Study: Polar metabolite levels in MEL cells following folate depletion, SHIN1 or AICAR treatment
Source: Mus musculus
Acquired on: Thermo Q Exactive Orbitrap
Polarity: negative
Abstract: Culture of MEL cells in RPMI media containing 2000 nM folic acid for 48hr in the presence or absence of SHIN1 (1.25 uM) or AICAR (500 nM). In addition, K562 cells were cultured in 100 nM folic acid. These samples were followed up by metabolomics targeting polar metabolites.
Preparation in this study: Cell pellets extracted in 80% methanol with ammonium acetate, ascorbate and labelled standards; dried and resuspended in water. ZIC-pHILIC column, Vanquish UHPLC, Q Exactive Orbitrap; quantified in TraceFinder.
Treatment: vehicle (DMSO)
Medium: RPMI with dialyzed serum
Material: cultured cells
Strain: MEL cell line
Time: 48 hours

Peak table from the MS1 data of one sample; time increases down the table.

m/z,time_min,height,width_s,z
132.030,4.78,2.3e5,13,-
243.050,4.78,2.2e5,17,-
407.063,4.78,1.7e5,24,-
175.042,4.78,1.6e5,17,-
179.056,4.78,1.5e5,115,-
391.067,4.78,1.5e5,14,-
89.047,4.78,1.2e5,10,-
375.037,4.78,1.1e5,18,-
258.986,4.78,9.9e4,24,-
117.054,4.78,9.5e4,7,-
112.988,4.78,7.9e4,31,-
294.179,4.78,7.8e4,88,-
275.027,4.78,7.6e4,11,-
183.077,4.78,7.3e4,9,-
185.009,4.81,4.2e5,24,-
333.046,4.81,2.7e5,31,-
378.072,4.81,2.2e5,17,-
435.058,4.81,2.1e5,21,-
117.025,4.81,1.8e5,17,-
306.087,4.81,1.6e5,21,-
89.028,4.81,1.6e5,24,-
98.001,4.81,1.5e5,11,-
247.026,4.81,1.3e5,37,-
317.051,4.81,7.7e4,52,-
336.327,4.81,6.9e4,56,-
204.051,4.83,8.4e5,29,-
89.027,4.83,4.5e5,17,-
420.046,4.83,2.8e5,20,-
422.046,4.83,1.7e5,24,-
481.064,4.83,1.5e5,20,-
199.170,4.83,8.5e4,60,-
300.072,4.83,7.0e4,30,-
564.089,4.86,9.7e5,19,-
114.019,4.86,7.6e5,37,-
182.990,4.86,6.8e5,31,-
307.083,4.86,6.0e5,20,1
172.025,4.86,4.0e5,44,-
709.071,4.86,3.0e5,36,-
432.118,4.86,2.4e5,21,-
191.039,4.86,1.8e5,31,-
172.001,4.86,1.7e5,23,-
472.093,4.86,1.7e5,19,-
127.999,4.86,1.6e5,30,-
252.022,4.86,1.2e5,23,-
116.051,4.86,1.2e5,17,-
307.112,4.86,1.1e5,16,-
244.022,4.86,1.1e5,18,-
181.061,4.86,1.1e5,21,-
318.083,4.86,1.0e5,20,-
154.014,4.86,1.0e5,82,-
149.051,4.86,9.0e4,11,-
163.051,4.86,8.9e4,21,-
363.104,4.86,8.7e4,55,-
227.067,4.86,8.3e4,47,-
925.099,4.86,8.2e4,9,-
725.045,4.86,6.9e4,16,-
101.024,4.88,7.7e5,23,-
303.016,4.88,1.9e5,19,-
473.035,4.88,1.8e5,31,-
139.001,4.88,1.3e5,37,-
411.068,4.88,1.2e5,26,-
234.061,4.88,9.7e4,27,-
154.998,4.90,8.5e5,44,-
218.030,4.90,6.9e5,31,-
164.071,4.90,6.0e5,16,-
390.036,4.90,4.3e5,14,-
393.048,4.90,3.6e5,30,1
383.046,4.90,3.5e5,20,-
365.053,4.90,2.9e5,20,-
133.040,4.90,2.0e5,14,-
119.035,4.90,1.9e5,44,-
156.075,4.90,1.6e5,14,-
169.014,4.90,1.4e5,21,-
96.993,4.90,1.4e5,23,-
171.030,4.90,1.3e5,47,-
407.027,4.90,1.1e5,23,-
335.079,4.90,8.7e4,14,-
448.053,4.90,8.3e4,13,-
300.083,4.90,8.3e4,13,-
412.072,4.90,7.0e4,29,-
324.007,4.90,6.8e4,16,-
421.043,4.93,9.0e5,30,-
173.095,4.93,6.3e5,16,-
479.083,4.93,5.3e5,23,-
549.089,4.93,2.1e5,17,-
243.080,4.93,1.5e5,20,-
546.089,4.93,1.3e5,29,-
392.051,4.93,1.2e5,29,-
523.073,4.93,8.3e4,14,-
420.059,4.93,7.5e4,27,-
95.980,4.95,3.4e5,70,-
253.019,4.95,2.7e5,29,-
710.075,4.95,1.0e5,16,-
253.046,4.95,7.8e4,33,-
205.054,4.95,7.6e4,19,-
82.030,4.95,6.8e4,47,-
409.043,4.97,1.3e5,21,-
221.054,4.97,7.9e4,24,-
124.040,5.00,9.4e4,78,-
325.004,5.02,2.3e5,31,-
260.040,5.02,1.7e5,23,-
376.069,5.02,1.3e5,26,-
490.100,5.02,8.0e4,24,-
96.985,5.02,7.7e4,57,-
458.074,5.02,7.4e4,27,-
316.048,5.02,6.8e4,39,-
263.088,5.05,1.8e5,20,-
139.015,5.05,1.2e5,13,-
116.983,5.05,1.1e5,29,-
321.027,5.05,1.1e5,43,-
158.009,5.05,9.3e4,54,-
341.099,5.05,8.4e4,23,-
535.074,5.05,8.3e4,27,-
563.136,5.05,8.3e4,20,-
382.062,5.05,7.7e4,22,-
143.107,5.05,7.5e4,76,-
344.062,5.05,7.0e4,53,-
257.041,5.07,1.4e5,29,-
240.012,5.07,9.3e4,17,-
86.025,5.07,7.1e4,67,-
252.110,5.09,1.2e5,13,-
113.996,5.09,7.6e4,50,-
229.046,5.12,4.2e5,44,-
395.046,5.12,2.8e5,27,-
311.088,5.12,2.4e5,20,-
259.009,5.12,9.9e4,46,-
91.022,5.12,9.1e4,72,-
527.088,5.12,7.6e4,17,-
148.007,5.12,6.5e4,16,-
367.051,5.14,5.9e5,20,1
76.970,5.14,4.4e5,70,-
401.057,5.14,3.1e5,22,-
257.030,5.14,1.5e5,62,-
264.072,5.14,9.3e4,59,-
268.046,5.14,8.5e4,33,-
377.072,5.14,7.7e4,46,-
139.999,5.14,6.8e4,58,-
349.058,5.17,3.5e5,22,-
463.089,5.17,2.9e5,17,-
249.025,5.17,1.2e5,26,-
454.083,5.17,1.1e5,13,-
348.062,5.17,1.0e5,23,-
214.035,5.19,4.0e5,46,-
123.020,5.19,3.8e5,16,-
258.061,5.19,2.7e5,43,-
305.051,5.19,1.8e5,53,-
157.014,5.19,1.6e5,50,-
377.088,5.19,1.5e5,19,-
405.095,5.19,1.4e5,22,-
270.072,5.19,8.3e4,42,-
249.061,5.19,8.3e4,60,-
144.975,5.19,7.9e4,85,-
130.051,5.21,6.0e5,42,-
378.084,5.21,5.3e5,19,1
260.046,5.21,5.2e5,16,-
151.051,5.21,5.1e5,17,-
230.066,5.21,2.6e5,45,-
131.046,5.21,1.6e5,13,-
140.046,5.21,1.1e5,14,-
279.052,5.21,1.0e5,19,-
318.046,5.21,8.9e4,23,-
82.954,5.21,8.4e4,20,-
256.236,5.21,7.1e4,76,-
145.031,5.21,6.7e4,14,-
98.025,5.24,6.7e5,60,-
136.028,5.24,3.6e5,16,-
88.040,5.24,2.3e5,47,-
170.046,5.24,2.3e5,52,-
429.078,5.24,2.1e5,44,1
84.045,5.24,1.4e5,52,-
341.079,5.24,1.2e5,14,-
318.072,5.24,9.8e4,33,-
112.040,5.24,9.3e4,72,-
236.077,5.24,9.1e4,50,-
291.035,5.24,8.4e4,72,-
149.035,5.24,7.3e4,44,-
248.077,5.24,7.0e4,32,-
313.067,5.24,6.9e4,66,-
181.050,5.26,9.0e4,33,-
287.071,5.26,8.9e4,50,-
226.083,5.26,7.3e4,22,-
239.067,5.29,3.8e5,49,1
230.030,5.29,2.1e5,50,-
290.051,5.29,1.8e5,40,-
91.040,5.29,1.6e5,16,-
362.072,5.29,9.3e4,79,-
103.040,5.29,8.0e4,52,-
247.062,5.31,5.9e5,6,-
317.071,5.31,5.2e5,49,-
110.024,5.31,4.7e5,69,-
288.053,5.31,3.0e5,33,-
273.072,5.31,2.5e5,65,1
259.045,5.31,2.3e5,42,-
263.057,5.31,1.3e5,20,-
246.067,5.31,1.3e5,13,-
195.041,5.31,1.2e5,22,-
201.051,5.31,1.0e5,19,-
211.024,5.31,9.4e4,56,-
287.057,5.31,8.1e4,23,-
288.007,5.31,6.9e4,49,-
122.967,5.33,9.2e4,52,-
229.035,5.33,8.8e4,62,-
317.032,5.33,8.2e4,22,-
399.068,5.33,7.7e4,43,-
125.024,5.33,7.6e4,53,-
181.014,5.33,7.2e4,63,-
238.127,5.33,6.8e4,91,-
80.012,5.33,6.6e4,42,-
373.089,5.36,2.4e5,78,-
188.056,5.36,6.8e4,63,-
245.077,5.38,4.9e5,20,-
286.068,5.41,7.8e5,56,-
203.019,5.41,4.6e5,11,-
322.078,5.41,3.6e5,61,-
200.056,5.41,3.0e5,20,-
116.035,5.41,2.3e5,105,-
406.079,5.41,2.2e5,17,-
272.041,5.41,1.9e5,73,-
275.057,5.41,1.9e5,14,-
283.057,5.41,1.8e5,52,-
231.062,5.41,1.3e5,20,-
213.040,5.41,1.2e5,40,-
333.063,5.41,1.1e5,23,-
491.084,5.41,1.0e5,19,-
290.057,5.41,1.0e5,13,-
346.046,5.41,9.6e4,7,-
321.063,5.41,8.1e4,7,-
363.056,5.41,7.9e4,71,-
405.083,5.41,7.5e4,16,-
361.058,5.41,7.5e4,13,-
347.042,5.43,4.8e5,17,1
288.041,5.43,4.6e5,13,-
303.053,5.43,4.1e5,10,-
153.067,5.43,3.2e5,16,-
141.030,5.43,2.9e5,26,-
346.058,5.43,2.2e5,33,-
188.020,5.43,2.0e5,98,-
246.061,5.43,1.9e5,83,-
152.035,5.43,1.5e5,23,-
216.051,5.43,1.2e5,60,-
182.046,5.43,1.2e5,26,-
212.056,5.43,1.2e5,62,-
175.048,5.43,1.1e5,13,-
245.011,5.43,9.8e4,11,-
164.056,5.43,8.8e4,68,-
173.026,5.43,8.5e4,17,-
170.009,5.43,7.2e4,61,-
245.047,5.45,4.7e5,13,1
251.003,5.45,1.9e5,14,-
302.068,5.45,1.5e5,13,-
103.999,5.45,1.4e5,86,-
134.047,5.45,1.0e5,29,-
301.037,5.45,7.4e4,17,-
144.006,5.48,3.8e5,120,-
318.051,5.48,2.8e5,13,-
81.046,5.48,2.5e5,16,-
163.015,5.48,1.1e5,17,-
185.056,5.50,2.3e5,62,-
99.020,5.50,1.2e5,14,-
244.051,5.50,1.0e5,9,-
187.072,5.50,9.4e4,23,-
293.051,5.53,4.4e5,65,-
331.078,5.53,3.2e5,95,-
225.051,5.53,3.0e5,22,1
214.083,5.53,1.9e5,55,-
247.045,5.53,1.4e5,56,-
221.049,5.53,1.4e5,68,-
116.959,5.53,1.3e5,86,-
136.101,5.55,2.7e5,19,-
376.052,5.55,7.4e4,52,-
293.997,5.55,6.6e4,76,-
182.057,5.57,8.6e5,17,1
256.046,5.57,3.2e5,62,-
270.025,5.57,1.7e5,40,-
193.071,5.57,1.3e5,16,-
143.035,5.57,7.5e4,76,-
318.063,5.60,4.0e5,37,-
157.062,5.60,1.7e5,17,-
388.052,5.60,9.2e4,56,-
228.099,5.60,8.2e4,16,-
257.089,5.62,1.1e5,17,-
313.041,5.62,7.2e4,37,-
172.958,5.69,8.7e5,13,-
231.031,5.69,6.1e5,32,-
217.052,5.69,4.7e5,14,-
104.035,5.69,4.4e5,14,-
232.924,5.69,3.4e5,9,-
277.037,5.69,3.1e5,20,-
343.052,5.69,2.7e5,27,-
305.032,5.69,2.6e5,89,-
294.993,5.69,2.3e5,69,-
232.046,5.69,2.2e5,20,-
154.947,5.69,2.0e5,12,-
183.041,5.69,1.9e5,50,-
158.993,5.69,1.2e5,26,-
230.035,5.69,1.2e5,36,-
254.078,5.69,1.0e5,23,-
216.056,5.69,9.8e4,19,-
198.954,5.69,9.2e4,65,-
276.041,5.69,8.2e4,10,-
173.957,5.69,8.0e4,10,-
247.026,5.69,8.0e4,13,-
304.036,5.69,7.8e4,49,-
305.069,5.69,6.9e4,12,-
351.037,5.72,1.6e5,23,-
276.053,5.72,1.0e5,14,-
202.052,5.72,7.4e4,13,-
380.047,5.74,1.8e5,59,-
154.051,5.74,1.1e5,62,-
316.031,5.74,8.5e4,49,-
100.985,5.77,6.0e5,114,-
88.004,5.77,5.7e5,68,-
372.970,5.77,1.6e5,46,-
127.003,5.79,2.9e5,61,-
123.902,5.79,8.7e4,104,-
205.046,5.81,8.6e4,23,-
373.041,5.86,5.6e5,49,-
346.041,5.89,3.2e5,61,-
184.061,5.89,7.8e4,22,-
171.041,5.91,2.9e5,16,-
270.061,5.91,1.5e5,66,-
141.019,5.91,1.1e5,13,-
363.074,5.91,1.1e5,20,-
419.063,5.91,9.1e4,14,-
391.068,5.91,9.1e4,42,-
111.020,5.94,3.9e5,14,-
160.061,5.94,2.5e5,71,-
374.045,5.94,8.4e4,39,-
206.067,5.96,1.8e5,43,-
134.047,5.96,8.1e4,12,-
130.092,5.96,6.6e4,17,-
413.057,5.98,8.7e4,29,-
111.008,6.01,8.0e5,19,-
159.030,6.01,1.9e5,26,-
261.061,6.01,1.9e5,36,-
433.079,6.01,6.8e4,48,-
142.998,6.08,7.1e5,9,-
267.073,6.08,1.2e5,19,-
412.073,6.10,1.4e5,27,-
237.025,6.10,8.6e4,32,-
275.088,6.15,1.5e5,19,-
351.020,6.15,7.6e4,29,-
429.052,6.15,7.1e4,22,-
391.032,6.18,4.0e5,23,-
185.020,6.18,3.7e5,69,-
231.014,6.18,2.3e5,42,-
368.047,6.18,2.2e5,26,-
411.041,6.18,1.5e5,30,-
390.067,6.18,9.4e4,29,-
280.030,6.18,8.3e4,20,-
156.030,6.20,1.0e6,59,-
130.022,6.20,3.8e5,35,1
189.004,6.20,3.2e5,30,-
275.057,6.20,3.1e5,17,1
165.040,6.20,2.4e5,94,-
377.054,6.20,2.3e5,16,-
364.041,6.20,1.2e5,27,-
390.036,6.20,1.2e5,20,-
381.031,6.20,1.0e5,27,-
366.039,6.20,7.9e4,22,-
274.061,6.20,6.9e4,13,-
349.058,6.22,5.4e5,17,1
141.019,6.22,3.2e5,19,-
198.040,6.22,2.0e5,94,-
348.062,6.22,1.2e5,20,-
390.048,6.22,8.9e4,32,-
409.043,6.22,8.2e4,22,-
321.046,6.22,7.8e4,23,-
289.037,6.25,8.5e5,29,1
96.009,6.25,6.7e4,66,-
226.996,6.27,7.0e5,27,-
85.029,6.27,6.9e5,24,-
383.046,6.27,5.9e5,27,1
365.036,6.27,5.4e5,26,-
102.019,6.27,4.6e5,29,-
124.004,6.27,3.1e5,39,-
353.036,6.27,2.6e5,37,1
174.012,6.27,2.5e5,33,-
83.014,6.27,2.4e5,30,-
362.041,6.27,2.2e5,30,-
288.041,6.27,2.1e5,23,-
410.057,6.27,1.0e5,23,-
112.988,6.30,9.4e5,24,1
363.037,6.30,7.7e5,35,-
364.052,6.30,3.4e5,29,1
321.063,6.30,2.6e5,22,1
337.041,6.30,2.6e5,42,1
228.993,6.30,2.5e5,27,-
325.041,6.30,2.5e5,48,-
194.991,6.30,1.4e5,30,-
247.062,6.30,1.3e5,26,-
394.051,6.30,1.0e5,29,-
221.012,6.30,8.8e4,14,-
336.046,6.30,8.0e4,65,-
73.029,6.30,6.9e4,32,-
382.062,6.30,6.7e4,32,-
157.033,6.30,6.7e4,58,-
255.018,6.32,2.9e5,68,-
243.014,6.32,1.7e5,33,-
209.030,6.32,1.4e5,43,-
